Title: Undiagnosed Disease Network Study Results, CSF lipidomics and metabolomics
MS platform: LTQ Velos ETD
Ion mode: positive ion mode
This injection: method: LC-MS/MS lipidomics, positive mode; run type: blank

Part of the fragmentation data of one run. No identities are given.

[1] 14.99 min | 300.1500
283.1778	100
282.1930	61
254.1815	9
215.0316	7
258.9441	7
265.2164	6
195.1567	5
237.2179	5
241.1065	5
264.1998	4
183.1684	4
143.1678	3
108.9683	3
201.0237	3

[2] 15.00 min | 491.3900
371.1643	100
357.1484	53
164.9209	40
435.1284	25
372.1649	17
417.1657	16
128.9539	16
375.7082	16
133.0866	15
482.1050	14
233.9739	14
385.2811	13
400.2570	13
301.7986	13
95.8914	12
95.0632	11

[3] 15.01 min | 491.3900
473.3403	100
474.3071	46
483.4896	34
431.1591	28
482.7904	27
407.1793	25
433.2688	24
432.2256	19
403.1985	18
446.9453	17
270.2332	16
371.1631	14
456.1807	13
455.2576	13
472.6581	11
447.9792	11
449.1660	10
405.8980	10
434.1460	9
375.2316	9
409.0896	8
436.2372	7
430.4221	7
305.1957	7
333.2326	7
340.8553	7
396.2349	7
475.2546	7
175.0536	6
317.7543	6
435.2531	6
445.3141	6
392.9120	6
417.3160	5
253.2204	5
379.3453	5

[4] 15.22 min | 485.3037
467.4344	100
425.1920	82
468.4980	35
427.1705	31
476.9358	23
397.3183	23
401.1070	21
359.2069	19
466.4643	17
353.2241	14
367.2053	14
441.1477	14
251.1116	14
449.2018	13
355.3062	13
426.1551	12
253.0727	12
411.3749	12
400.2284	11
291.2750	11
423.1713	11
450.2148	11
438.9734	10
267.0835	10
295.1610	9
335.1027	9
223.1880	9
446.7285	8
293.0767	8
427.8577	8
265.1016	8
237.1464	8
475.8520	8
239.1218	8
385.1956	7
327.1165	7

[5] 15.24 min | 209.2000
191.0568	100
149.1389	54
167.0940	45
182.2227	33
192.1931	7
151.1155	5
113.0948	5
121.1594	4
177.2037	3
135.1239	3
137.0427	2
111.1213	2
124.0660	2
165.1859	2
127.1152	1
121.8496	1

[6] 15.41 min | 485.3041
164.9207	100
425.1797	86
181.0838	65
256.2632	58
195.1001	58
330.1770	51
209.0797	48
123.0416	47
253.1445	45
239.1265	36
183.0616	35
313.1635	34
235.1285	33
329.1802	33
244.8371	32
323.1465	32
197.0803	31
142.9449	31
163.9945	31
215.0297	30
154.0054	29
156.8916	29
143.8745	27
174.8920	26
179.0690	25

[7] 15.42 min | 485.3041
467.3232	100
425.0845	96
427.0802	38
468.3333	32
353.2519	26
397.0262	26
426.0941	24
359.2133	21
466.5375	16
401.0149	16
313.1444	16
339.2355	15
476.2360	14
403.2946	14
181.1375	13
411.3595	13
476.9898	13
443.1886	13
325.2209	11
295.2078	11
400.0731	11
335.1716	11
293.1170	11
399.3360	10
255.1268	10
365.0638	9
237.1434	9
311.1053	9
369.2582	9
285.1386	8
355.1250	8
371.1677	8
297.2433	8
267.2271	7
239.2165	7
449.4664	7

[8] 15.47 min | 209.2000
191.0797	100
149.1107	63
167.0952	42
182.2238	41
152.1329	13
153.1936	9
151.1509	8
166.2036	6
124.1614	5
165.2151	4
181.1308	4
173.2111	4
177.1935	3
123.0584	3
168.0147	3
113.0918	3
135.0039	2
107.1479	2
58.0554	2
119.1430	2
125.0685	2
85.1123	1
99.0109	1
55.0800	1

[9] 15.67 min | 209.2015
191.0714	100
149.0688	55
167.1343	35
152.1604	16
163.1913	10
151.1395	7
192.2415	6
181.1758	3
125.1633	3
135.1248	3
113.1419	2
148.0107	2
147.1599	1
168.1114	1

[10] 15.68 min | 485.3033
330.1774	100
329.1736	76
344.1930	75
181.0837	60
343.1918	51
256.2634	46
195.1004	45
228.2347	45
425.1810	44
353.1919	43
164.9206	42
267.1232	41
123.0417	38
197.0798	31
237.1111	31
209.0792	29
145.8450	28
223.0946	28
314.2979	27
325.1646	26
253.1417	25
171.0067	24
92.0952	21
277.8003	21
442.1427	21
137.0968	20
334.3643	19

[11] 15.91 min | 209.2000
191.0615	100
149.0242	56
167.0944	47
139.1631	30
100.1103	10
153.1492	9
181.0481	7
166.1260	7
151.1292	7
163.1440	6
109.0179	6
123.0910	5
173.1370	4
111.1279	3
121.1074	2
133.0248	2
165.1833	2
69.0509	2
125.1343	2
138.0053	1
137.1063	1
112.0829	1

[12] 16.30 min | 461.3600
289.1459	100
141.1032	84
303.1884	83
155.1529	66
99.0817	47
307.1701	40
85.0960	39
321.2411	35
288.3622	12
149.0713	7
301.9767	4
300.9674	2
167.0445	2
444.3040	2
401.0497	2
443.3358	1
453.2841	1
418.0992	1
403.1806	1
287.0231	1
341.3344	1

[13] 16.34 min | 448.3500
432.0626	100
290.1321	50
141.0800	47
289.1619	33
142.1308	22
85.0858	14
308.1648	14
99.0711	10
431.2722	10
307.1306	8
149.0083	5
86.1024	4
288.2351	3
150.0789	2
448.3500	2
344.0219	1
83.0723	1
430.2893	1
342.0132	1

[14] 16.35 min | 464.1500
343.0157	100
361.0262	62
431.0882	31
149.0461	17
342.0172	15
341.0199	13
360.0325	10
151.0410	9
125.1419	8
104.1223	7
330.9548	7
180.1575	7
113.0211	6
149.9756	6
444.0769	6

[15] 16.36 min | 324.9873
307.2264	100
265.1563	29
267.1354	26
279.0814	14
289.2245	14
209.0857	14
306.2092	12
240.1939	12
293.2409	9
123.1157	9
297.2121	8
251.2394	8
139.1371	7
205.1522	6
115.1060	6
165.1364	5
137.1693	5
169.1714	5
263.1471	5
236.9871	5
281.1900	5
181.0703	5
236.2742	4
153.1243	4
283.1164	4
223.1436	4
225.1520	4
308.1481	4
233.1816	4
264.0717	4
194.2488	4

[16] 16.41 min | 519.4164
501.3250	100
461.1498	77
502.2899	51
459.1446	33
477.0713	29
435.0434	27
513.5480	23
460.2403	20
387.2655	17
456.9763	17
511.1657	16
359.1314	16
389.2191	16
361.2284	15
461.9637	15
437.1502	14
483.3157	14
443.2177	13
473.1380	13
433.9123	13
311.2961	12
445.2440	11
475.0666	11
393.0503	11
399.0172	10
379.0626	10
291.1849	10
391.3854	10
458.3339	10
347.1998	9
403.0590	9
484.4148	9
267.0112	9
490.2059	9
425.4063	9
463.1732	8

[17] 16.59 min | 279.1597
149.0239	100
279.1582	6

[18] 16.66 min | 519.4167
501.4085	100
460.9852	73
459.2875	46
502.3483	37
313.2104	24
513.4475	23
483.3543	21
435.0676	21
431.3701	20
500.7277	18
434.2781	15
457.1929	15
405.2944	14
419.0683	14
476.1962	13
444.8893	13
437.0256	12
387.2411	12
475.2008	12
355.2809	11
399.2590	11
251.3141	11
443.3629	11
510.5905	10
385.0654	10
455.9631	10
403.1835	9
123.0317	8
137.1145	8
181.2233	8
327.3603	8
484.2493	8
339.4004	8
508.2349	7
469.3944	7
377.2054	7

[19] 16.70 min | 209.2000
191.0771	100
149.0060	62
182.2122	49
167.0710	45
139.1575	33
153.1966	13
151.1694	7
181.2195	6
124.0703	5
150.0855	4
173.1534	4
113.1045	3
109.1296	3
168.0900	2
99.0210	1
123.0823	1
117.0886	1
137.1285	1
110.0183	1
145.0311	1

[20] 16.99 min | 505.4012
497.0555	100
487.3602	26
488.4506	16
447.1635	13
445.1588	10
421.0478	8
461.1082	6
420.0402	5
497.8292	5
385.1810	5
470.2254	4
335.2188	4
469.3042	4
412.2374	3
287.0424	3
392.8241	3
165.0679	3
431.2035	2
399.1754	2
459.3519	2
365.2395	2
417.0755	2
446.2130	2
387.0025	2
357.2907	2
389.2425	2
448.2312	2
429.3444	2
299.0615	2
311.2027	2
359.2922	2
423.4802	2
330.2705	2
424.2137	2
433.5032	2
464.2125	2

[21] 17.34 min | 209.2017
191.1157	100
149.0350	74
182.2248	61
167.0840	44
139.1330	34
152.1744	16
192.2322	13
163.1501	11
135.1438	5
177.1244	4
168.0635	3
149.9526	3
121.1144	3
173.2112	3
133.0071	3
189.7967	2
206.1696	2

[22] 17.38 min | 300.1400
283.2076	100
282.1874	26
239.9248	13
264.3094	8
241.0797	7
242.2377	6
258.1447	5
169.1331	5
225.1278	4
265.0756	4
179.1913	4
254.1795	3
244.0932	3
194.1562	3
147.0705	3

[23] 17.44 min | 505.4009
496.9881	100
487.3264	25
445.0990	17
488.3615	15
447.1922	9
420.9709	9
417.1712	8
420.1519	7
448.1310	7
385.0199	7
446.1029	5
443.3036	5
431.2986	5
329.1939	4
460.2786	4
430.2037	4
470.0893	4
458.9989	4
471.0658	4
372.3392	4
335.1143	3
355.1990	3
462.9979	3
461.4124	3
429.2690	3
469.1003	3
498.0741	3
305.2301	3
422.1407	3
473.0103	3
418.3194	3
268.3007	3
198.9803	3
175.0957	2
437.2098	2
375.2586	2

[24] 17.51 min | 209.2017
191.0205	100
149.0908	58
167.1224	48
139.0964	21
152.1563	15
153.1420	12
166.1239	8
192.1358	7
135.1134	5
163.1075	4
113.1357	3
121.1251	3
168.0978	3
125.0788	2
109.0823	2
123.0934	2
97.1287	2
181.2270	2
95.1257	1
119.1453	1

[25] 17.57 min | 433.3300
149.0238	100
98.9842	50
210.9507	17
208.9538	12
164.9191	5
157.8241	4
99.0453	4
425.3144	4
264.0546	4

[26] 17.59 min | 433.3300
275.0820	100
289.0689	92
141.0790	69
127.0755	65
85.0832	42
307.1940	26
148.9800	23
293.1469	22
99.0966	19
416.2637	19
415.1892	11
320.9272	10
375.0442	9
373.0932	7
323.0565	7
397.3235	3
391.1491	3
389.1255	3
285.0891	3
349.0793	3
345.2536	2
424.7235	2
348.0989	2
375.7917	2
313.2557	2
417.1399	2
371.1961	2
374.0618	2
287.3445	1
327.2077	1
261.2074	1
387.4298	1
123.1578	1
398.1585	1
389.9896	1
359.3663	1

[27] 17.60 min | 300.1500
283.1467	100
282.1752	68
168.1926	9
265.2786	9
258.0903	8
263.9846	6
214.2638	6
256.2090	6
254.1299	6
242.2020	5
243.1522	5
196.1580	4

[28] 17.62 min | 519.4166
501.2680	100
461.2098	56
459.2281	52
502.2693	34
483.4635	22
435.1085	20
460.1868	20
434.3079	15
513.4940	14
445.3186	13
443.3069	12
437.1360	12
431.4191	12
403.2209	11
418.7493	11
405.1134	10
455.3534	10
475.1199	9
369.1134	9
477.2630	9
377.0209	8
123.1663	8
365.3317	8
399.1917	7
313.2235	7
457.1169	7
508.2462	7
379.2112	7
351.2388	7
415.2499	7
369.9247	7
333.2390	7
432.1881	6
345.2111	6
359.2572	6
311.3434	6

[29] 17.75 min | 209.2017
191.0705	100
149.0723	76
167.0875	44
139.0966	31
153.1872	13
163.2132	10
166.1489	6
167.9398	5
135.1403	5
151.1443	4
177.1409	2
147.1874	2
145.1024	2
165.1739	2
125.1655	1

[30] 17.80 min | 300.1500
283.1962	100
282.2101	80
242.1355	13
214.9258	13
258.2658	13
254.2719	12
264.3014	11
168.0829	8
191.1834	8
253.2901	8
142.1201	8
241.0956	8
199.1497	7
219.1145	7
226.0987	7
183.2076	6
